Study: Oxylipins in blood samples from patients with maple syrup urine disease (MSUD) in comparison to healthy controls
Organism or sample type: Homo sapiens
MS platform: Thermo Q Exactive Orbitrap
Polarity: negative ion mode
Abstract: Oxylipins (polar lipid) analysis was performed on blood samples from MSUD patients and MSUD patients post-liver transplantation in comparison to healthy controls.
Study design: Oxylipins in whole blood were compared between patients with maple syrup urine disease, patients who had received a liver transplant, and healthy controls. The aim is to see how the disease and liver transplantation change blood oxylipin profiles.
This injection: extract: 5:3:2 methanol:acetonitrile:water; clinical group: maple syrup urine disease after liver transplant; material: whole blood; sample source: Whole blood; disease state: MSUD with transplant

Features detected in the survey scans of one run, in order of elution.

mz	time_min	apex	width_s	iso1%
213.015	2.31	1.1e5	6	-
602.193	2.31	1.1e5	5	-
542.217	2.31	9.7e4	15	-
251.096	2.31	8.7e4	6	-
248.010	2.31	6.9e4	3	-
169.122	2.31	6.8e4	7	-
447.261	2.32	1.3e5	6	-
558.249	2.32	9.8e4	5	-
345.146	2.32	7.7e4	4	-
275.045	2.32	3.0e5	5	-
343.213	2.32	2.7e5	27	-
203.045	2.32	1.7e5	5	-
406.165	2.32	1.2e5	4	-
705.311	2.32	1.0e5	15	-
259.068	2.32	9.8e4	5	-
656.343	2.32	8.9e4	13	-
289.112	2.32	8.7e4	7	-
514.223	2.32	8.7e4	7	-
609.288	2.32	8.2e4	26	-
618.189	2.32	7.8e4	2	-
652.275	2.32	6.8e4	7	-
610.300	2.33	4.3e5	14	33
143.107	2.33	3.2e5	4	-
233.085	2.33	2.7e5	8	-
688.277	2.33	2.2e5	14	-
470.195	2.33	2.0e5	5	23
411.185	2.33	1.7e5	3	-
613.320	2.33	1.3e5	9	-
352.086	2.33	1.2e5	3	-
421.114	2.33	9.1e4	5	-
301.166	2.33	7.6e4	23	-
593.259	2.33	7.1e4	6	-
590.274	2.33	4.0e5	20	33
239.092	2.33	1.6e5	4	-
299.150	2.33	1.1e5	30	-
301.121	2.33	8.8e4	11	-
427.180	2.33	8.5e4	3	-
405.192	2.34	3.1e5	4	23
654.269	2.34	2.3e5	8	37
215.129	2.34	2.2e5	5	-
179.053	2.34	2.1e5	7	-
215.071	2.34	1.2e5	3	-
246.038	2.34	9.7e4	10	-
171.081	2.34	7.3e4	1	-
453.227	2.34	6.8e4	3	-
446.197	2.35	5.4e5	5	24
612.316	2.35	4.4e5	8	-
369.175	2.35	2.9e5	3	-
289.123	2.35	2.7e5	9	-
524.264	2.35	1.2e5	12	-
636.281	2.35	1.1e5	19	-
255.135	2.35	1.1e5	8	-
464.208	2.35	8.3e4	4	-
463.256	2.35	5.5e5	8	26
225.113	2.35	4.6e5	4	15
689.280	2.35	7.8e4	6	-
592.290	2.36	5.3e5	30	33
608.285	2.36	2.6e5	28	-
474.192	2.36	1.8e5	6	39
203.128	2.36	1.8e5	3	-
141.091	2.36	1.2e5	9	-
480.178	2.36	1.1e5	8	-
586.198	2.36	9.5e4	1	-
604.305	2.36	8.2e4	4	-
479.229	2.36	7.2e4	4	-
702.292	2.36	7.1e4	17	-
514.285	2.36	4.0e5	2	31
327.652	2.36	3.6e5	4	37
185.081	2.36	2.3e5	11	-
303.139	2.36	1.6e5	3	-
130.065	2.36	1.5e5	4	-
113.023	2.36	1.4e5	111	-
508.232	2.36	1.1e5	6	-
428.206	2.36	8.7e4	2	-
237.113	2.36	8.3e4	23	-
594.270	2.37	1.2e5	22	-
526.279	2.38	5.0e5	5	25
344.655	2.38	2.3e5	6	-
544.234	2.38	2.0e5	12	-
590.239	2.38	1.9e5	11	32
686.297	2.38	1.9e5	11	39
690.318	2.38	1.7e5	4	40
558.213	2.38	1.5e5	4	-
329.161	2.38	8.6e4	33	-
444.181	2.38	7.1e4	2	-
568.291	2.38	7.0e4	9	-
486.192	2.38	6.9e4	4	-
415.235	2.38	6.8e4	24	-
538.242	2.39	7.3e4	2	-
340.154	2.39	1.1e5	2	-
127.075	2.40	1.8e5	4	-
345.156	2.40	1.2e5	6	-
255.124	2.40	1.2e5	18	-
622.324	2.40	7.1e4	5	-
139.112	2.40	7.0e4	3	-
498.192	2.41	5.6e5	4	30
245.139	2.41	5.2e5	11	11
481.245	2.41	2.3e5	3	28
216.106	2.41	1.9e5	2	-
271.119	2.41	9.9e4	6	-
211.134	2.41	8.8e4	7	-
207.102	2.41	8.4e4	9	-
520.174	2.41	7.8e4	4	-
570.249	2.41	2.0e5	15	35
541.266	2.41	1.9e5	3	-
231.124	2.41	1.7e5	15	-
363.120	2.41	1.4e5	29	-
223.028	2.41	1.2e5	3	-
440.178	2.41	1.1e5	4	-
631.241	2.41	9.8e4	3	-
293.188	2.41	6.8e4	1	-
632.287	2.42	6.1e5	10	37
472.213	2.42	5.4e5	4	26
287.108	2.42	2.2e5	4	-
572.264	2.42	2.1e5	25	34
676.313	2.42	1.9e5	6	38
484.734	2.42	1.8e5	4	72
460.213	2.42	1.4e5	3	-
241.119	2.42	1.0e5	3	-
539.250	2.42	9.7e4	2	-
494.195	2.42	9.1e4	4	-
652.311	2.42	4.3e5	23	-
341.197	2.42	2.0e5	11	-
399.203	2.42	1.7e5	28	-
160.975	2.42	1.6e5	6	-
365.143	2.42	1.4e5	4	-
385.170	2.43	2.6e5	3	-
464.302	2.43	1.4e5	3	-
202.116	2.43	1.4e5	6	-
357.110	2.43	1.4e5	8	-
182.988	2.43	1.1e5	23	-
175.024	2.43	8.7e4	5	-
213.113	2.44	4.8e5	6	14
221.154	2.44	1.6e5	4	-
182.045	2.44	1.1e5	37	-
269.130	2.44	3.9e5	4	22
634.302	2.44	3.3e5	15	-
263.628	2.44	2.7e5	4	-
473.107	2.44	1.9e5	3	-
653.315	2.44	1.5e5	8	-
479.229	2.44	7.2e4	2	-
373.105	2.44	6.8e4	7	-
335.102	2.45	5.0e5	3	18
257.140	2.45	4.2e5	11	13
528.264	2.45	3.9e5	4	27
470.197	2.45	1.5e5	3	-
594.306	2.45	2.8e5	17	-
527.213	2.45	2.5e5	3	-
488.193	2.45	1.8e5	2	-
180.066	2.45	6.9e4	15	-
546.248	2.46	4.2e5	10	30
253.098	2.46	2.6e5	2	-
512.269	2.46	1.4e5	3	-
333.185	2.46	9.9e4	1	-
151.112	2.46	9.5e4	7	-
236.096	2.46	9.2e4	11	-
264.130	2.46	8.6e4	2	-
167.107	2.46	7.2e4	14	-
343.130	2.46	1.7e5	3	-
624.339	2.47	1.9e5	3	29
224.056	2.47	1.2e5	31	-
483.237	2.47	8.5e4	4	-
506.252	2.48	7.4e4	3	-
706.324	2.48	6.8e4	4	-
518.218	2.48	1.8e5	5	-
389.197	2.48	1.5e5	23	-
297.086	2.48	1.5e5	3	-
343.074	2.48	1.3e5	2	-
227.089	2.48	1.2e5	3	-
367.159	2.48	1.2e5	3	-
187.133	2.48	1.1e5	7	-
196.061	2.48	8.7e4	38	-
311.666	2.48	7.8e4	3	-
399.030	2.48	7.7e4	2	-
317.071	2.49	5.7e5	3	10
389.071	2.49	5.7e5	3	16
273.135	2.49	3.9e5	3	-
295.089	2.49	3.8e5	3	-
395.087	2.49	3.5e5	3	-
541.214	2.49	2.8e5	2	34
373.093	2.49	2.7e5	3	25
524.205	2.49	2.5e5	4	24
357.089	2.49	2.3e5	3	-
379.062	2.49	1.9e5	3	-
341.115	2.49	1.8e5	3	-
316.030	2.49	1.4e5	3	-
195.102	2.49	1.3e5	8	-
345.110	2.49	1.0e5	35	-
362.035	2.49	9.1e4	2	-
371.164	2.49	8.6e4	2	-
626.278	2.49	8.5e4	3	-
472.661	2.49	8.2e4	3	-
441.080	2.49	8.1e4	2	-
333.110	2.49	7.8e4	36	-
385.058	2.49	6.9e4	2	-
363.033	2.49	6.9e4	2	-
245.082	2.49	5.3e5	4	16
428.206	2.49	4.9e5	2	35
496.274	2.49	3.6e5	3	31
424.155	2.49	2.5e5	6	22
